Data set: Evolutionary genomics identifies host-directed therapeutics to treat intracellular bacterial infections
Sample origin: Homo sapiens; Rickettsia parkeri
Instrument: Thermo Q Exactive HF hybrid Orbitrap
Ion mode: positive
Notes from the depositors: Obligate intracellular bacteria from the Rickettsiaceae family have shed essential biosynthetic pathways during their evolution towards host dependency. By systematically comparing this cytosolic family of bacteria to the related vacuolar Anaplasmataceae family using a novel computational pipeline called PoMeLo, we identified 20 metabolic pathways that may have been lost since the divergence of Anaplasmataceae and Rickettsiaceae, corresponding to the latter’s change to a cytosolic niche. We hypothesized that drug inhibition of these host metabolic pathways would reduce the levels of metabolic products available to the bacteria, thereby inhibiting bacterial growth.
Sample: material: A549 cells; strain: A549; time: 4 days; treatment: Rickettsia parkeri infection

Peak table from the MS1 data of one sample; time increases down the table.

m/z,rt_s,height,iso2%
300.290,34,2.6e6,-
385.183,34,2.2e6,-
443.225,34,1.4e6,-
431.095,34,9.9e5,-
438.321,34,2.6e6,-
641.437,34,1.3e6,-
250.178,35,6.8e6,-
273.253,35,1.0e6,-
572.169,35,1.2e6,-
442.337,36,9.9e5,-
546.340,36,8.7e5,28
279.093,37,2.3e6,-
369.188,37,1.2e6,-
348.202,37,6.7e6,2
357.214,37,3.1e6,-
754.485,37,1.8e6,-
377.746,37,1.4e6,-
641.401,37,7.4e5,-
304.175,38,1.8e6,-
291.216,39,1.6e6,7
583.377,40,8.8e5,-
343.295,40,8.3e5,-
447.201,40,9.9e5,-
297.133,40,1.6e6,-
476.264,40,8.8e5,-
448.233,41,1.1e6,-
460.270,43,3.9e6,-
415.212,43,2.8e6,4
366.285,43,2.6e6,8
432.238,43,2.0e6,5
274.274,43,1.2e6,-
437.194,43,9.0e5,-
516.333,43,8.9e5,-
349.258,43,8.3e5,-
288.290,44,1.9e6,-
431.207,45,2.1e6,-
476.265,45,8.4e5,-
453.188,45,2.5e6,4
448.233,45,2.1e6,4
361.253,45,8.7e5,-
721.500,46,8.9e5,12
414.369,46,8.6e5,-
442.400,46,9.1e6,5
363.262,46,5.9e6,3
399.333,46,1.6e6,-
323.269,46,1.4e6,-
385.317,46,1.0e6,-
356.363,47,1.2e6,-
337.105,47,7.5e5,-
288.196,49,8.7e5,-
230.248,50,1.9e6,-
316.285,52,7.8e5,-
370.295,53,1.1e6,-
254.248,54,1.3e6,-
272.258,54,9.6e5,-
468.309,54,4.5e6,4
293.135,58,2.5e6,9
380.240,58,7.4e5,10
468.309,59,4.6e6,5
334.295,59,1.3e6,4
298.274,60,4.7e6,2
280.263,60,3.7e6,2
567.365,60,1.9e6,7
316.321,61,9.4e5,-
570.319,61,7.4e5,-
496.304,62,5.1e6,5
528.272,62,2.1e6,8
437.374,63,1.8e6,8
516.306,63,1.1e6,7
459.356,63,9.8e5,6
304.300,63,5.9e6,3
277.237,64,9.1e5,7
372.311,65,3.6e6,3
369.348,65,7.4e5,-
568.340,65,8.2e5,7
286.274,65,9.7e5,-
452.277,65,8.1e5,7
268.263,66,1.1e6,-
422.374,66,1.1e6,4
526.293,66,1.6e6,6
546.319,66,1.5e6,6
524.299,67,8.3e5,-
544.340,68,2.7e6,7
504.272,69,2.1e6,6
502.293,69,6.3e6,5
520.340,69,3.0e6,-
384.395,69,1.3e6,5
524.275,69,1.2e6,-
414.264,70,9.9e5,4
358.201,70,2.9e6,3
313.143,70,2.2e6,3
300.290,70,2.0e6,2
351.099,70,9.3e5,8
335.125,71,2.2e6,3
480.272,71,2.0e6,5
398.327,72,2.8e6,4
482.324,72,9.1e5,6
596.335,73,1.8e6,-
318.300,74,7.2e6,2
508.340,74,7.8e5,-
381.297,75,7.5e5,-
258.279,75,1.3e6,-
538.458,75,1.0e6,-
399.251,76,7.4e6,3
554.288,76,6.7e6,6
520.340,76,3.0e6,-
486.356,76,2.1e6,-
500.371,76,1.8e6,6
576.270,76,1.1e6,8
444.308,76,1.0e6,-
286.274,76,1.4e6,-
394.329,76,9.1e5,-
383.204,76,7.9e5,-
572.335,77,9.8e6,7
372.347,77,8.7e5,-
340.230,79,2.7e6,4
392.313,79,1.0e6,-
370.332,79,8.1e5,-
548.335,79,4.8e6,7
552.270,79,3.9e6,-
321.166,79,1.9e6,-
574.251,79,1.8e6,6
389.268,79,1.2e6,-
322.271,81,2.3e6,-
252.268,81,1.1e6,-
546.356,82,1.3e6,-
466.350,82,9.9e5,-
518.322,82,2.8e6,-
284.295,82,1.0e7,2
506.288,82,2.0e6,-
266.284,82,1.2e6,-
372.347,84,1.5e6,3
394.329,84,1.3e6,6
408.324,85,1.1e6,-
270.185,85,2.0e6,-
501.326,88,3.4e6,-
677.529,90,1.1e6,-
675.522,90,1.0e7,-
545.351,90,9.4e6,44
661.507,90,9.4e6,-
518.321,90,7.1e6,-
608.371,90,6.4e6,10
590.424,90,2.8e6,-
431.235,90,2.0e6,-
632.455,90,1.6e6,-
1004.615,90,1.5e6,-
301.789,90,1.3e6,-
995.569,90,1.2e6,-
648.495,90,9.5e5,-
592.376,90,8.9e5,-
991.672,90,8.2e5,-
646.471,90,7.9e5,-
618.439,90,7.6e5,-
529.399,91,3.9e6,-
263.047,91,2.2e6,-
1018.643,91,1.9e6,26
375.172,91,1.3e6,-
672.347,91,1.2e6,-
525.253,91,1.1e6,-
982.629,91,7.9e5,-
1017.687,91,7.8e5,-
990.613,91,7.5e5,-
689.538,91,3.5e6,-
788.595,91,8.6e6,16
546.371,91,5.5e6,-
544.337,91,5.0e6,-
662.510,91,4.9e6,-
676.526,91,4.8e6,-
319.109,91,1.0e6,-
647.492,92,1.6e6,-
301.796,92,1.3e6,-
284.295,92,1.2e6,-
454.293,93,6.8e6,5
476.275,93,9.2e5,-
434.339,93,3.3e6,-
370.331,93,7.9e5,-
603.404,93,1.8e6,-
598.350,93,8.2e5,-
332.331,94,8.8e6,3
480.309,94,4.2e6,6
532.305,94,1.6e6,-
502.291,94,9.8e5,-
546.318,95,7.8e5,-
330.337,96,1.6e6,-
425.215,96,1.4e6,-
448.290,96,8.3e5,10
556.303,97,2.3e6,6
624.388,98,9.0e5,10
300.290,98,1.2e6,-
551.381,99,6.6e6,6
528.393,99,5.4e6,-
544.337,99,2.3e6,-
574.350,101,5.3e6,7
527.341,101,3.4e6,6
601.335,101,2.1e6,8
583.324,101,1.5e6,6
623.317,101,8.9e5,8
487.352,101,4.7e6,5
492.324,102,1.0e6,-
562.402,102,1.0e6,42
576.418,102,8.3e5,7
480.310,103,4.9e6,-
548.371,103,1.7e6,-
502.291,103,8.8e5,-
526.314,103,2.1e6,5
502.327,103,1.5e6,-
532.304,104,7.9e6,6
554.285,104,1.3e6,-
284.331,105,2.9e6,2
510.356,105,7.4e5,-
572.332,106,2.6e6,-
504.342,107,6.8e6,4
600.366,107,9.9e5,12
460.280,107,3.7e6,-
426.358,108,3.5e6,-
268.300,109,2.8e6,-
508.304,109,8.6e6,6
538.351,109,9.4e5,-
402.358,109,3.6e6,4
530.285,109,1.3e6,-
440.314,110,3.1e6,3
558.319,110,1.1e6,-
284.295,111,2.0e6,-
608.392,111,1.7e6,7
548.371,111,1.0e6,7
298.347,111,8.2e5,-
506.361,112,4.1e6,-
510.356,112,9.4e5,6
326.378,113,1.2e6,3
429.261,116,2.4e6,4
452.337,116,1.5e6,5
407.279,116,9.6e5,-
530.359,116,7.9e5,-
464.313,117,4.5e6,4
314.305,117,3.0e6,2
576.366,117,1.9e6,8
600.468,117,9.7e5,8
556.442,118,1.3e6,7
512.416,119,1.8e6,7
468.390,119,2.1e6,-
424.363,120,2.0e6,7
507.272,120,9.9e6,6
485.290,120,7.0e6,7
543.343,120,6.8e6,6
586.410,120,5.5e6,9
516.332,120,3.7e6,6
572.395,120,2.7e6,10
523.246,120,2.5e6,9
529.328,120,2.4e6,-
558.379,120,1.8e6,9
263.158,120,1.3e6,7
380.337,120,1.1e6,-
399.394,120,2.3e6,4
441.442,120,8.2e5,-
336.326,121,5.3e6,2
376.319,121,5.1e6,4
503.342,121,2.3e6,5
455.457,121,7.4e5,-
666.434,123,1.2e6,9
392.313,124,3.2e6,4
457.436,124,9.8e5,7
415.389,125,2.9e6,-
471.452,125,9.4e5,7
262.178,125,8.2e5,-
524.371,127,1.6e6,5
374.303,127,6.3e6,3
439.426,127,3.0e6,4
410.374,127,2.7e6,-
453.441,127,2.4e6,5
397.379,128,2.6e6,3
396.358,128,1.0e6,-
494.361,128,8.1e5,-
436.355,132,3.5e6,4
403.353,134,8.5e5,3
550.387,136,9.3e5,-
482.405,137,8.8e5,-
438.379,138,9.5e5,5
546.353,138,5.2e6,5
360.362,138,1.9e6,3
352.321,141,1.9e6,-
374.303,141,1.0e6,-
526.288,142,2.2e6,5
504.306,143,3.8e6,5
358.368,143,8.8e6,3
560.335,143,1.2e6,6
403.353,145,1.1e6,6
425.287,146,1.2e6,-
448.363,146,9.2e5,-
420.332,146,3.6e6,4
555.373,147,1.4e6,-
428.373,147,1.2e6,-
550.387,147,4.4e6,6
650.439,147,3.9e6,9
369.384,148,1.9e6,3
672.421,148,8.2e5,10
376.319,149,9.7e5,-
354.337,149,1.6e6,-
314.342,150,2.4e6,3
312.362,153,8.4e5,3
676.455,155,7.4e5,-
530.358,156,9.4e5,5
270.315,156,8.7e5,-
430.275,157,3.2e6,-
470.215,157,1.3e6,43
654.332,158,3.9e6,8
682.364,158,1.8e6,9
724.410,158,1.7e6,10
738.426,158,1.6e6,12
637.305,158,1.2e6,11
354.336,160,8.0e6,3
430.389,160,5.3e6,4
412.390,160,4.8e6,4
336.326,160,3.1e6,-
441.441,160,2.1e6,6
398.374,160,1.5e6,-
376.319,161,7.6e6,3
399.394,161,3.5e6,4
455.457,161,1.9e6,5
532.374,161,1.2e6,-
488.311,162,2.9e6,4
510.293,162,1.7e6,5
468.346,167,9.9e5,6
628.500,167,9.2e5,10
328.321,168,1.2e6,-
743.561,168,1.1e6,12
584.473,169,1.3e6,6
342.337,169,6.3e6,3
540.447,170,1.6e6,6
496.421,171,1.7e6,5
452.395,172,1.3e6,-
531.373,172,1.0e6,-
485.360,172,7.8e5,7
459.416,178,8.6e6,5
430.364,178,8.2e6,-
226.180,178,7.5e6,-
250.178,178,4.2e6,-
445.400,178,4.1e6,5
424.282,178,4.1e6,5
271.227,178,3.6e6,-
771.646,178,3.6e6,13
227.212,178,3.5e6,-
793.628,178,3.1e6,13
266.172,178,1.8e6,-
270.243,178,1.8e6,-
362.303,178,1.3e6,-
368.316,178,1.3e6,-
406.293,178,1.0e6,-
557.388,178,9.9e5,-
386.326,178,7.7e5,-
244.191,178,3.0e6,-
413.324,180,7.0e6,3
408.368,180,9.4e5,-
391.342,180,9.3e5,-
518.369,183,2.4e6,6
523.324,183,1.6e6,5
559.395,183,1.4e6,7
546.401,183,1.1e6,7
588.447,183,9.8e5,11
602.463,183,7.7e5,9
221.175,185,9.6e5,-
686.541,185,8.3e5,-
459.415,186,7.5e6,4
430.364,186,6.4e6,4
226.180,186,4.9e6,-
771.645,186,4.7e6,13
250.178,186,4.4e6,-
445.400,186,4.2e6,3
793.627,186,3.8e6,14
271.227,186,3.3e6,-
424.282,186,3.3e6,7
287.221,186,2.3e6,-
266.172,186,2.2e6,-
362.303,186,1.9e6,-
227.212,186,1.9e6,-
464.386,186,1.5e6,10
270.243,186,1.1e6,-
227.164,186,7.7e5,-
439.339,186,1.9e6,-
526.431,186,7.6e5,-
642.515,186,1.2e6,-
598.489,187,1.0e6,-
554.462,189,1.1e6,-
552.402,189,3.4e6,6
578.418,189,2.1e6,-
552.310,189,1.9e6,-
678.471,189,1.8e6,10
510.437,189,1.4e6,-
511.283,189,1.2e6,-
490.402,189,9.1e5,-
601.440,190,7.5e5,-
369.352,190,6.0e6,4
466.410,190,1.0e6,-
655.544,190,9.3e5,14
579.423,191,1.0e6,-
557.414,191,7.5e5,-
510.356,192,7.6e5,-
604.434,192,9.7e5,7
340.394,193,1.7e6,-
284.295,193,1.0e6,-
236.168,195,9.3e5,-
